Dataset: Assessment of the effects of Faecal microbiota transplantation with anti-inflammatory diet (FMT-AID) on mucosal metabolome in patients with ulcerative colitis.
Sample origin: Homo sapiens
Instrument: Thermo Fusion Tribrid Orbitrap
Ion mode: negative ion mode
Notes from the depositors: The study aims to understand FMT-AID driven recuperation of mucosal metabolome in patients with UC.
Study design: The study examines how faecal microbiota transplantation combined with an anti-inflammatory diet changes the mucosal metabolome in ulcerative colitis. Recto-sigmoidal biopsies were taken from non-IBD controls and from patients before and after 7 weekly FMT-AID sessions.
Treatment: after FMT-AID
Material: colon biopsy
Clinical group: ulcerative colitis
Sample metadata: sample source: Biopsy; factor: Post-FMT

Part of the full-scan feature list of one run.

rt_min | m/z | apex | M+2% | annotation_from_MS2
0.11 | 96.960 | 8.0e5 | - |
0.14 | 89.024 | 1.6e6 | - |
0.17 | 116.928 | 1.8e6 | - |
0.26 | 173.926 | 1.3e5 | - |
0.29 | 105.019 | 1.7e5 | - | C3H5O4-
0.35 | 91.003 | 5.2e6 | - |
0.41 | 116.928 | 1.8e6 | - |
0.41 | 112.985 | 8.5e5 | - |
0.41 | 117.928 | 2.1e5 | - |
0.44 | 91.003 | 5.0e6 | - |
0.44 | 115.921 | 2.3e5 | 3 |
0.44 | 100.933 | 2.1e5 | - |
0.44 | 144.923 | 1.9e5 | - |
0.44 | 160.935 | 1.2e5 | - |
0.50 | 158.978 | 4.1e6 | 14 |
0.50 | 288.937 | 6.0e5 | - |
0.50 | 159.979 | 5.2e5 | - |
0.50 | 130.983 | 4.6e5 | - |
0.50 | 356.924 | 1.3e5 | - |
0.52 | 226.966 | 2.3e6 | 14 |
0.52 | 294.954 | 8.9e5 | - |
0.52 | 242.944 | 4.0e5 | - |
0.52 | 227.967 | 2.7e5 | - |
0.52 | 128.959 | 2.6e5 | - |
0.52 | 132.923 | 1.7e5 | - |
0.52 | 178.978 | 1.6e5 | - |
0.52 | 296.951 | 1.3e5 | - |
0.55 | 362.941 | 6.3e5 | - |
0.55 | 378.915 | 5.1e5 | - |
0.55 | 310.928 | 2.2e5 | - |
0.58 | 112.985 | 1.6e7 | 1 |
0.58 | 248.961 | 4.3e6 | - |
0.58 | 264.935 | 2.9e6 | - |
0.58 | 332.922 | 2.2e6 | - |
0.58 | 180.973 | 2.1e6 | - |
0.58 | 316.948 | 2.0e6 | - |
0.58 | 400.909 | 1.3e6 | - |
0.58 | 348.896 | 1.2e6 | - |
0.58 | 416.883 | 1.1e6 | - |
0.58 | 484.871 | 1.0e6 | - |
0.58 | 280.908 | 1.0e6 | - |
0.58 | 468.897 | 9.6e5 | - |
0.58 | 384.935 | 7.1e5 | - |
0.58 | 552.858 | 6.6e5 | - |
0.58 | 196.947 | 6.0e5 | - |
0.58 | 536.884 | 4.5e5 | - |
0.58 | 452.923 | 3.4e5 | - |
0.58 | 130.958 | 2.3e5 | - |
0.58 | 266.933 | 2.1e5 | - |
0.58 | 142.996 | 1.9e5 | - |
0.61 | 241.092 | 5.6e5 | - |
0.61 | 222.050 | 3.3e5 | - |
0.61 | 112.988 | 1.2e5 | - |
0.64 | 154.062 | 1.2e6 | - |
0.64 | 173.104 | 1.2e6 | - | C6H13N4O2-
0.64 | 338.991 | 2.8e5 | - |
0.64 | 267.007 | 1.9e5 | - |
0.67 | 124.007 | 3.9e7 | 4 | C2H7NO3S [M-H]-
0.67 | 145.062 | 7.3e6 | - |
0.67 | 271.004 | 2.1e6 | - |
0.67 | 225.062 | 2.0e6 | - |
0.67 | 131.046 | 1.2e6 | - |
0.67 | 140.012 | 8.4e5 | - |
0.67 | 325.125 | 7.4e5 | - |
0.67 | 298.114 | 7.2e5 | - |
0.67 | 144.047 | 7.1e5 | - |
0.67 | 79.957 | 4.3e5 | - |
0.67 | 228.064 | 3.3e5 | - |
0.67 | 74.025 | 3.1e5 | - |
0.67 | 125.007 | 2.7e5 | - |
0.67 | 127.051 | 2.7e5 | - |
0.67 | 243.966 | 2.1e5 | - |
0.67 | 307.074 | 1.9e5 | - |
0.67 | 214.049 | 1.8e5 | - |
0.67 | 114.020 | 1.5e5 | - |
0.67 | 125.004 | 1.2e5 | - |
0.67 | 168.043 | 1.1e5 | - |
0.70 | 146.046 | 7.0e7 | 1 | C5H8NO4-
0.70 | 132.030 | 1.9e7 | 1 | C4H7NO4 [M-H]-
0.70 | 128.035 | 3.9e6 | - |
0.70 | 105.017 | 3.5e6 | 15 |
0.70 | 249.022 | 3.3e6 | 7 | C4H13N2O6S2-
0.70 | 174.024 | 2.2e6 | - |
0.70 | 179.056 | 2.0e6 | - |
0.70 | 102.056 | 1.8e6 | - |
0.70 | 205.052 | 1.5e6 | - |
0.70 | 304.071 | 1.1e6 | - |
0.70 | 254.987 | 1.0e6 | - |
0.70 | 253.991 | 9.7e5 | - |
0.70 | 202.079 | 8.2e5 | - |
0.70 | 173.028 | 8.0e5 | - |
0.70 | 166.973 | 7.6e5 | - |
0.70 | 367.105 | 6.4e5 | - |
0.70 | 249.059 | 5.7e5 | - |
0.70 | 88.040 | 5.3e5 | - |
0.70 | 318.066 | 5.2e5 | - |
0.70 | 319.063 | 4.8e5 | - |
0.70 | 326.109 | 4.6e5 | - |
0.70 | 174.088 | 3.8e5 | - |
0.70 | 259.060 | 3.8e5 | - |
0.70 | 96.960 | 3.7e5 | - |
0.70 | 203.016 | 3.1e5 | - |
0.70 | 131.014 | 3.1e5 | - |
0.70 | 115.004 | 3.0e5 | - |
0.70 | 161.044 | 3.0e5 | - |
0.70 | 113.024 | 2.8e5 | - |
0.70 | 289.116 | 2.5e5 | - |
0.70 | 124.009 | 2.4e5 | - |
0.70 | 143.035 | 2.4e5 | - |
0.70 | 101.024 | 2.3e5 | - |
0.70 | 189.019 | 2.3e5 | - |
0.70 | 232.094 | 2.2e5 | - |
0.70 | 173.538 | 2.2e5 | - |
0.70 | 119.035 | 2.1e5 | - |
0.70 | 407.077 | 2.1e5 | - |
0.70 | 286.060 | 1.8e5 | - |
0.70 | 423.094 | 1.8e5 | - |
0.70 | 71.014 | 1.7e5 | - |
0.70 | 123.992 | 1.6e5 | - |
0.70 | 175.072 | 1.3e5 | - |
0.70 | 399.093 | 1.1e5 | - |
0.70 | 131.035 | 1.0e5 | - |
0.73 | 215.033 | 9.9e6 | 33 |
0.73 | 96.969 | 5.3e6 | - |
0.73 | 140.994 | 1.6e6 | 32 |
0.73 | 221.047 | 1.1e6 | - |
0.73 | 140.976 | 1.1e6 | - |
0.73 | 277.033 | 1.0e6 | - | C6H14O10P-
0.73 | 241.029 | 8.7e5 | - |
0.73 | 204.054 | 7.8e5 | - |
0.73 | 139.997 | 7.3e5 | - |
0.73 | 285.019 | 7.0e5 | - |
0.73 | 160.935 | 6.7e5 | - |
0.73 | 309.062 | 4.5e5 | - |
0.73 | 217.016 | 3.3e5 | - |
0.73 | 248.062 | 3.3e5 | - |
0.73 | 220.051 | 3.2e5 | - |
0.73 | 308.065 | 3.2e5 | - |
0.73 | 243.026 | 2.9e5 | - |
0.73 | 243.039 | 2.3e5 | - |
0.73 | 317.069 | 1.6e5 | - |
0.73 | 159.939 | 1.6e5 | - |
0.73 | 323.042 | 1.5e5 | - |
0.73 | 275.055 | 1.4e5 | - |
0.73 | 237.989 | 1.3e5 | - |
0.73 | 272.065 | 1.0e5 | - |
0.76 | 195.051 | 9.1e6 | 1 |
0.76 | 221.984 | 2.0e6 | - |
0.76 | 244.023 | 1.3e6 | - | C5H11NO8P-
0.76 | 135.030 | 1.2e6 | - |
0.76 | 295.084 | 5.4e5 | - |
0.76 | 96.960 | 4.9e5 | - |
0.76 | 165.040 | 4.0e5 | - |
0.76 | 384.037 | 3.8e5 | - |
0.76 | 245.044 | 3.6e5 | - |
0.76 | 185.022 | 3.5e5 | - |
0.76 | 233.078 | 3.4e5 | - |
0.76 | 383.100 | 3.2e5 | - |
0.76 | 193.035 | 3.0e5 | - |
0.76 | 387.115 | 2.9e5 | - |
0.76 | 230.007 | 2.8e5 | - |
0.76 | 301.014 | 2.6e5 | - |
0.76 | 321.081 | 2.1e5 | - |
0.76 | 397.080 | 1.7e5 | - |
0.76 | 235.063 | 1.6e5 | - |
0.76 | 145.031 | 1.5e5 | - |
0.76 | 187.019 | 1.2e5 | - |
0.76 | 247.057 | 1.1e5 | - |
0.76 | 266.088 | 1.1e5 | - |
0.76 | 161.026 | 1.1e5 | - |
0.79 | 197.808 | 1.5e7 | 48 |
0.79 | 147.030 | 1.9e6 | - | C5H7O5-
0.79 | 201.802 | 1.6e6 | - |
0.79 | 377.086 | 1.6e6 | 30 |
0.79 | 256.060 | 1.4e6 | 31 |
0.79 | 129.019 | 1.2e6 | - | C5H5O4-
0.79 | 160.842 | 1.1e6 | - |
0.79 | 162.839 | 1.0e6 | - |
0.79 | 439.086 | 9.3e5 | - | C12H24O15P-
0.79 | 193.816 | 7.3e5 | - |
0.79 | 293.028 | 3.8e5 | - |
0.79 | 164.836 | 3.1e5 | - |
0.79 | 155.011 | 2.2e5 | - |
0.79 | 130.062 | 2.2e5 | - |
0.79 | 445.053 | 2.2e5 | - |
0.79 | 203.067 | 2.1e5 | - |
0.79 | 260.089 | 2.1e5 | - |
0.79 | 290.100 | 2.1e5 | - |
0.79 | 111.009 | 1.3e5 | - |
0.82 | 195.811 | 1.2e7 | - |
0.82 | 191.020 | 2.4e6 | 1 | C6H7O7-
0.82 | 132.946 | 2.0e6 | - |
0.82 | 142.975 | 5.5e5 | - |
0.82 | 318.060 | 3.0e5 | - |
0.82 | 196.811 | 2.6e5 | - |
0.82 | 217.083 | 2.2e5 | - |
0.82 | 172.843 | 1.8e5 | - |
0.82 | 537.063 | 1.8e5 | - |
0.82 | 174.840 | 1.7e5 | - |
0.82 | 253.050 | 1.6e5 | - |
